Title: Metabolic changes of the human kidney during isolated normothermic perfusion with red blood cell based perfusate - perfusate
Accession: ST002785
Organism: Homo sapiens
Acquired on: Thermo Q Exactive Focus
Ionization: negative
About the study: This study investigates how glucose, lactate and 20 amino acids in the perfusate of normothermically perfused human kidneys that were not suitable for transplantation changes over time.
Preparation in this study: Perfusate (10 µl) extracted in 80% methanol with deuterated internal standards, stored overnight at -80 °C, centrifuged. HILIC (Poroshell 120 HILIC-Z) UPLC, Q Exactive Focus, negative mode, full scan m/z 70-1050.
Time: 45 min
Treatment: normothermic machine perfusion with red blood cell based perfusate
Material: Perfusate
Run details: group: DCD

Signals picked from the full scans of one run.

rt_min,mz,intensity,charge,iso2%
10.09,105.019,3.1e5,-,-
10.11,234.976,4.0e5,-,-
10.11,105.019,3.1e5,-,-
10.15,123.022,1.1e6,-,-
10.18,179.056,1.2e6,-,-
10.19,239.077,1.2e6,1,-
10.21,242.052,4.9e5,1,-
10.42,121.029,5.2e5,-,-
10.42,135.030,4.3e5,-,-
10.43,88.040,3.6e6,-,-
10.45,159.077,5.6e5,-,-
10.46,165.019,3.3e6,-,-
10.46,193.035,1.2e6,1,1
10.47,118.051,1.6e6,-,-
10.59,130.062,4.1e5,1,-
10.61,194.906,9.2e5,-,-
10.71,187.098,5.0e5,1,-
10.74,247.990,3.5e5,-,-
10.75,145.014,1.8e6,1,-
10.78,165.040,3.5e5,-,-
10.78,195.051,2.2e6,1,2
10.78,232.046,4.0e5,1,21
10.79,135.030,3.6e5,-,-
10.82,145.062,3.6e6,-,-
10.82,104.035,1.0e6,-,-
10.84,457.029,7.7e5,1,-
10.85,103.004,3.4e5,-,-
10.86,715.213,1.2e6,1,8
10.86,439.107,3.5e5,-,-
10.86,111.009,3.4e5,-,-
10.87,644.189,3.9e5,1,-
10.87,358.107,6.1e6,-,-
10.88,131.046,5.3e5,-,-
10.90,357.103,4.4e7,-,-
10.90,173.009,1.0e7,1,1
10.90,359.108,1.3e6,-,-
10.90,723.199,7.4e5,-,-
10.91,352.996,1.5e6,1,52
10.93,173.497,4.6e5,-,-
10.94,129.019,3.1e6,-,-
10.94,85.029,4.4e5,-,-
10.94,706.111,4.0e5,-,-
10.95,94.990,7.6e5,-,-
10.96,348.001,1.6e7,-,-
10.97,172.998,3.2e6,-,-
10.97,173.995,1.1e6,1,-
10.97,705.112,3.3e5,-,-
10.98,347.003,1.4e7,-,-
10.98,348.999,5.6e6,1,11
11.01,146.046,5.4e6,1,1
11.01,455.071,5.2e6,1,3
11.01,128.035,3.9e5,-,-
11.01,351.997,3.9e5,-,-
11.02,157.091,5.6e6,-,-
11.02,133.014,3.1e5,-,-
11.02,156.085,6.5e5,-,-
11.04,164.513,3.4e5,-,-
11.08,313.053,7.5e6,1,13
11.08,389.051,3.7e6,1,2
11.09,156.023,2.4e6,2,-
11.09,157.021,3.4e5,-,-
11.10,96.960,3.2e6,-,-
11.10,391.008,8.6e5,1,-
11.12,215.067,1.3e6,-,-
11.13,464.992,4.3e5,-,-
11.13,117.019,5.6e5,-,-
11.16,466.990,4.3e5,1,-
11.16,426.998,4.1e5,1,-
11.17,172.901,1.3e6,-,-
11.17,174.899,1.3e6,-,-
11.19,293.088,7.1e5,-,-
11.21,128.951,4.5e5,-,-
11.21,121.029,5.2e5,1,-
11.21,166.008,4.7e5,-,-
11.22,329.030,5.0e7,1,2
11.22,291.083,4.4e7,1,-
11.22,164.011,2.2e7,2,-
11.22,87.009,1.1e6,-,-
11.22,659.067,5.1e5,1,-
11.22,133.051,4.6e5,1,-
11.22,112.986,4.6e5,-,-
11.23,333.023,9.6e5,-,-
11.23,120.038,8.8e5,-,-
11.23,351.012,6.2e5,1,-
11.23,329.532,5.6e5,-,-
11.23,616.116,5.5e5,1,-
11.23,307.554,3.9e5,2,-
11.24,145.051,5.5e5,-,-
11.32,416.096,3.6e5,-,-
11.36,270.062,4.4e5,1,-
11.37,288.073,1.8e7,1,2
11.37,387.997,3.5e5,-,-
11.40,563.183,7.3e6,1,5
11.40,503.162,3.5e6,1,4
11.40,347.102,1.3e6,-,-
11.40,121.031,4.0e5,1,-
11.43,177.040,3.3e5,-,-
11.45,286.079,4.0e6,-,-
11.45,94.981,1.5e6,-,-
11.49,601.138,3.9e5,1,8
11.50,289.104,4.0e6,1,-
11.50,389.061,5.9e5,-,-
11.53,175.061,6.6e5,-,-
11.53,455.081,5.9e5,1,4
11.53,387.081,3.6e5,1,-
11.56,194.906,5.5e5,-,-
11.57,176.936,4.0e5,-,-
11.57,194.946,1.4e6,-,-
11.57,178.973,3.1e5,-,-
11.58,196.895,2.0e6,-,-
11.58,366.045,1.1e6,1,6
11.58,78.959,9.3e5,-,-
11.58,174.947,8.4e5,-,-
11.58,180.900,5.8e5,-,-
11.59,96.970,1.3e7,-,-
11.61,78.959,9.4e5,-,-
11.67,272.933,4.8e6,1,-
11.67,78.958,1.4e6,-,-
11.67,465.069,4.2e5,-,-
11.67,679.124,3.4e5,-,-
11.67,235.974,3.2e5,-,-
11.67,88.988,2.5e6,-,-
11.67,448.898,2.1e6,-,-
11.67,272.924,8.3e5,-,-
11.67,129.019,3.3e5,-,-
11.68,275.882,3.4e5,-,-
11.68,290.897,1.2e6,-,-
11.68,133.014,3.5e5,-,-
11.69,463.044,5.3e5,-,-
11.69,533.068,2.1e6,1,-
11.69,291.083,8.3e5,-,-
11.69,291.895,7.9e5,-,-
11.69,464.037,6.1e5,-,-
11.69,292.893,4.8e5,-,-
11.70,274.882,2.8e6,-,-
11.70,408.835,4.3e5,-,-
11.71,350.739,4.0e5,-,-
11.72,256.947,4.3e5,-,-
11.72,174.907,3.6e5,-,-
11.72,372.890,3.5e5,-,-
11.72,78.958,2.0e6,-,-
11.72,174.893,1.7e6,-,-
11.73,175.021,1.6e6,-,-
11.74,203.415,1.2e6,-,-
11.74,350.920,3.2e8,1,2
11.74,526.884,4.5e7,1,4
11.74,702.847,6.6e6,-,-
11.74,462.043,3.1e6,-,-
11.74,256.939,1.2e6,-,-
11.74,406.840,9.8e5,-,-
11.74,200.953,8.7e5,-,-
11.74,819.371,6.1e5,-,-
11.74,791.328,3.3e5,-,-
11.74,759.935,3.2e5,-,-
11.74,975.297,3.1e5,-,-
11.75,407.838,1.1e6,-,-
11.75,550.829,6.0e5,-,-
11.75,450.875,4.7e5,-,-
11.76,191.020,9.1e6,-,-
11.76,73.029,7.8e5,-,-
11.76,583.803,5.4e5,-,-
11.76,185.941,4.5e5,-,-
11.76,878.807,1.8e6,1,-
11.76,548.867,7.7e5,-,-
11.76,703.850,6.2e5,-,-
11.76,432.904,5.0e5,-,-
11.76,907.351,4.2e5,-,-
11.76,426.020,3.3e5,-,-
11.77,78.958,2.2e6,-,-
11.77,614.866,9.8e5,-,-
11.77,350.749,4.7e5,-,-
11.77,374.866,3.9e5,-,-
11.77,174.956,9.9e8,1,1
11.77,790.827,1.7e6,1,-
11.77,638.006,1.3e6,-,-
11.77,192.023,6.4e5,-,-
11.77,887.320,6.3e5,-,-
11.77,138.935,4.5e5,-,-
11.77,582.804,4.4e5,-,-
11.77,799.339,3.9e5,-,-
11.77,76.979,3.4e5,-,-
11.78,156.946,1.5e8,1,-
11.78,202.916,9.8e5,-,-
11.78,203.914,4.1e5,-,-
11.79,80.975,2.4e6,-,-
11.79,358.905,6.2e5,-,-
11.79,158.950,1.6e6,-,-
11.79,726.792,7.3e5,-,-
11.80,252.934,7.6e5,-,-
11.80,731.391,5.4e5,-,-
11.80,966.787,5.3e5,-,-
11.81,460.861,3.9e5,-,-
11.81,713.837,3.6e5,-,-
11.81,120.038,8.1e5,-,-
11.81,320.062,3.3e5,-,-
11.82,78.958,1.8e6,-,-
11.83,284.897,4.5e5,-,-
11.84,583.975,8.3e5,-,-
11.85,234.923,1.9e6,-,-
11.86,78.958,1.9e6,-,-
11.87,372.879,3.6e5,-,-
11.87,444.032,1.4e6,-,-
11.88,392.877,2.8e6,1,-
11.89,332.910,3.5e5,-,-
11.91,372.902,1.7e6,-,-
11.91,120.038,8.1e5,-,-
11.93,78.958,1.4e6,-,-
11.93,174.895,1.5e6,-,-
11.97,175.019,1.2e6,-,-
11.98,78.958,1.1e6,-,-
11.98,174.895,9.6e5,-,-
11.99,175.016,7.0e5,-,-
12.02,175.016,7.2e5,-,-
12.03,78.958,9.1e5,-,-
12.05,305.875,4.8e5,-,-
12.10,80.975,7.6e5,-,-
12.10,115.007,3.1e5,-,-
12.11,82.030,5.7e5,-,-
12.12,174.893,5.8e5,-,-
12.13,564.841,1.4e6,1,-
12.13,239.016,7.6e5,-,-
12.15,73.029,7.2e5,-,-
12.16,88.988,5.1e5,-,-
12.16,78.958,7.2e5,-,-
12.17,174.893,4.3e5,-,-
12.18,112.986,4.0e5,-,-
12.18,388.876,6.0e6,1,7
12.21,602.796,3.7e5,-,-
12.22,78.959,4.9e5,-,-
12.22,426.832,1.4e6,-,-
12.23,272.934,3.3e6,-,-
12.23,174.895,5.7e5,-,-
12.24,212.912,1.9e7,1,7
12.24,142.975,4.0e5,-,-
12.24,499.998,3.7e5,-,-
12.24,312.887,3.6e5,-,-
12.24,254.968,3.5e5,-,-
12.25,175.018,5.4e5,-,-
12.26,156.991,3.2e7,1,8
12.26,158.970,8.6e5,-,-
12.27,310.889,2.8e6,1,-
12.27,308.900,9.3e5,-,-
12.27,444.077,4.2e5,-,-
12.29,137.996,8.5e5,1,-
12.29,114.980,3.2e5,-,-
12.31,78.958,6.0e5,-,-
12.32,73.029,7.7e5,-,-
12.32,175.019,5.1e5,-,-
12.33,82.030,5.7e5,-,-
12.33,80.975,4.8e5,-,-
12.35,78.959,4.1e5,-,-
12.36,448.815,3.3e5,-,-
12.36,291.083,1.8e6,1,-
12.37,191.020,7.0e6,-,-
12.37,294.915,4.5e6,-,-
12.37,410.858,1.3e6,1,8
12.37,87.009,5.8e5,-,-
12.37,174.896,4.4e5,-,-
12.37,548.867,3.6e5,-,-
12.38,165.019,1.9e6,1,-
12.38,175.060,7.7e5,1,-
12.39,147.030,3.3e5,-,-
12.39,195.051,3.5e5,-,-
12.40,196.983,6.1e5,-,-
12.40,174.893,3.3e5,-,-
12.41,372.902,5.4e6,1,-
12.41,238.994,1.4e6,1,-
12.41,432.841,7.6e5,-,-
12.42,376.919,7.4e5,-,-
12.43,394.885,3.4e6,-,-
12.43,316.897,7.3e5,-,-
12.43,292.926,6.3e5,-,-
12.43,262.955,5.5e5,-,-
12.43,141.060,4.3e5,-,-
12.44,120.038,8.5e5,-,-
12.44,320.997,8.4e5,-,-
12.44,121.031,4.0e5,-,-
12.44,78.958,5.5e5,-,-
12.44,458.922,3.4e5,-,-
12.44,398.901,3.2e5,-,-
12.45,278.986,6.4e5,-,-
12.47,197.942,5.3e5,-,-
12.47,360.989,3.4e5,-,-
12.49,140.971,5.5e5,-,-
12.50,120.038,7.7e5,-,-
12.51,257.963,3.5e5,-,-
12.52,198.943,5.4e5,-,-
12.52,140.972,8.3e5,-,-
12.52,141.063,6.0e5,-,-
12.52,178.973,4.3e5,-,-
12.53,196.939,4.5e7,-,-
12.53,256.960,9.4e6,-,-
12.53,416.866,2.8e6,-,-
12.53,450.085,7.6e5,-,-
12.53,141.061,8.2e5,-,-
12.54,520.852,3.9e5,-,-
12.54,151.026,3.2e5,-,-
12.55,498.870,1.1e6,-,-
12.55,279.945,7.9e5,-,-
12.55,580.873,4.5e5,-,-
12.56,140.972,8.6e5,1,-
12.56,264.926,4.1e5,-,-
12.56,346.019,4.0e5,-,-
12.56,117.929,3.3e5,-,-
12.57,464.930,1.4e6,1,-
12.57,427.019,9.2e5,-,-
12.57,223.020,3.7e7,-,-
12.57,300.924,3.9e6,1,-
12.57,116.928,2.7e6,-,-
12.57,141.061,8.3e5,-,-
12.57,546.933,6.1e5,-,-
12.57,492.991,5.3e5,1,-
12.57,574.993,3.1e5,-,-
12.58,278.942,2.5e7,-,-
12.58,305.023,1.5e7,1,2
12.58,263.012,7.0e6,1,-
12.58,360.944,6.7e6,1,-
12.58,387.026,4.0e6,-,-
12.58,442.948,2.5e6,1,4
12.58,382.927,2.1e6,-,-
12.58,469.030,9.9e5,-,-
12.58,368.977,7.0e5,1,-
12.58,404.909,5.6e5,-,-
12.58,155.033,3.5e5,-,-
12.58,127.001,3.5e6,-,-
12.58,410.987,1.2e6,-,-
12.58,73.029,7.4e5,1,-
12.58,280.946,4.1e5,-,-
12.59,141.061,8.8e5,-,-
12.59,209.004,5.2e5,-,-
12.60,345.015,3.3e6,-,-
12.60,328.984,2.0e6,1,-
12.60,87.009,7.2e5,-,-
12.60,524.951,6.8e5,1,5
12.60,224.023,2.4e6,-,-
12.60,172.958,7.5e5,-,-
12.60,388.030,4.8e5,-,-
12.61,194.906,1.2e6,-,-
12.61,101.981,4.0e5,-,-
12.61,141.017,3.4e8,1,1
12.61,181.009,1.5e7,-,-
12.61,286.974,1.1e6,-,-
12.61,120.038,8.5e5,-,-
12.61,78.958,4.3e5,-,-
12.61,291.007,3.4e5,-,-
12.62,99.006,1.1e7,-,-
12.62,246.981,4.8e6,-,-
12.62,122.022,2.1e6,1,-
12.63,158.939,6.5e5,-,-
12.63,224.999,3.8e5,-,-
12.63,133.051,3.5e5,-,-
12.64,225.024,4.3e5,1,-
12.64,428.103,1.3e6,-,-
12.64,182.013,6.4e5,-,-
12.64,352.945,3.8e5,-,-
12.66,142.996,2.4e6,-,-
12.67,340.916,6.5e5,-,-
12.67,141.063,5.9e5,-,-
12.67,121.031,4.5e5,-,-
12.67,204.971,1.8e6,-,-
12.67,258.913,1.1e6,-,-
12.68,236.931,7.1e5,-,-
12.68,141.062,7.8e5,-,-
12.68,144.975,4.7e5,-,-
12.69,140.973,8.0e5,-,-
12.69,141.060,4.0e5,-,-
12.69,78.958,3.7e5,-,-
12.71,140.971,5.9e5,-,-
12.72,270.942,5.0e5,-,-
12.72,368.082,1.1e6,-,-
12.72,78.958,3.9e5,-,-
12.72,302.903,3.6e5,-,-
12.73,146.966,8.9e5,-,-
12.73,162.960,4.9e5,-,-
12.73,258.987,3.6e5,-,-
12.76,218.920,4.1e5,-,-
12.77,176.983,9.9e5,-,-
12.81,141.063,4.4e5,-,-
12.82,484.025,3.5e5,-,-
12.85,78.958,4.0e5,-,-
12.86,100.986,1.1e6,-,-
12.86,140.973,3.6e5,-,-
12.90,146.046,7.5e5,-,-
12.94,175.061,8.7e5,1,-
12.94,357.103,6.5e5,1,-
12.94,121.029,4.4e5,-,-
12.94,147.030,3.2e5,-,-
12.94,289.104,3.2e5,1,-
12.95,165.019,2.1e6,1,-
12.98,288.073,1.8e6,1,-
12.98,192.023,3.9e5,-,-
12.99,78.958,3.4e5,-,-
13.00,291.083,2.1e6,1,2
13.01,78.958,3.4e5,-,-
13.03,191.020,6.1e6,-,-
13.12,78.958,3.1e5,-,-
13.14,121.031,4.5e5,-,-
13.23,121.031,4.6e5,-,-
13.40,350.920,8.4e6,1,-
13.40,462.043,8.7e5,-,-
